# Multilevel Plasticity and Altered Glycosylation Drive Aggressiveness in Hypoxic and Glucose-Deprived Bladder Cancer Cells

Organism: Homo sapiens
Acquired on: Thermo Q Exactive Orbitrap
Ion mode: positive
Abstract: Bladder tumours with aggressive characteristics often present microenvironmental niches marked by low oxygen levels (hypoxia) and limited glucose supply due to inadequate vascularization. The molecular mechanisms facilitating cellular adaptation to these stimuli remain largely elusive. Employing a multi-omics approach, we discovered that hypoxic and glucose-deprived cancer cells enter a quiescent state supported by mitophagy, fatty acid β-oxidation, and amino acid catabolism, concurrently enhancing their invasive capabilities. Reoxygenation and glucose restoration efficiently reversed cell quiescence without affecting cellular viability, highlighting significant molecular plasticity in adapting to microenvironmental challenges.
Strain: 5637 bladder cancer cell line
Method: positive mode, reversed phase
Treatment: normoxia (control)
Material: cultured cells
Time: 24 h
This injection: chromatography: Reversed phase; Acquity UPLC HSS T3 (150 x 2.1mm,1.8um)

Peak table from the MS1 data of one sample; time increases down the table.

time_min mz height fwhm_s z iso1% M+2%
5.43 319.1514 1.5e5 6 - - -
5.43 184.0732 1.4e5 14 - - -
5.43 269.1339 1.4e5 9 - - -
5.43 640.1254 1.2e5 9 - - -
5.43 312.0292 1.2e5 8 - - -
5.43 247.1033 1.2e5 9 - - -
5.43 113.9599 1.2e5 60 - - -
5.43 452.2558 1.1e5 6 - - -
5.43 354.5569 9.7e4 8 - - -
5.43 272.6533 9.2e4 6 - - -
5.43 466.2388 8.9e4 5 - - -
5.43 340.5592 8.5e4 6 - - -
5.43 348.0476 8.2e4 8 - - -
5.43 177.0911 7.8e4 31 - - -
5.43 237.1848 6.9e4 46 - - -
5.43 183.1380 6.0e4 11 - - -
5.46 302.1038 3.4e5 11 2 33 -
5.46 317.5790 2.9e5 9 - - -
5.46 298.1045 1.4e5 9 - - -
5.46 550.2330 1.2e5 8 - - -
5.46 253.1389 1.2e5 10 - - -
5.46 317.0801 1.2e5 8 - - -
5.46 241.6121 1.2e5 8 - - -
5.46 273.6031 1.1e5 9 - - -
5.46 280.6421 1.1e5 9 - - -
5.46 277.5911 9.5e4 8 - - -
5.46 484.2403 8.4e4 5 - - -
5.46 98.5157 8.2e4 14 - - -
5.46 128.5140 7.9e4 21 - - -
5.48 297.5638 1.2e5 6 - - -
5.48 624.1532 1.1e5 10 - - -
5.48 294.1163 9.7e4 9 - - -
5.50 90.0090 3.0e5 8 - - -
5.50 272.2219 2.0e5 9 - - -
5.50 254.2113 1.6e5 9 - - -
5.50 318.5787 1.4e5 10 - - -
5.50 181.1587 7.1e4 203 - - -
5.52 85.0848 3.5e5 473 - - -
5.54 98.5156 8.4e4 11 - - -
5.54 168.1244 7.0e4 5 - - -
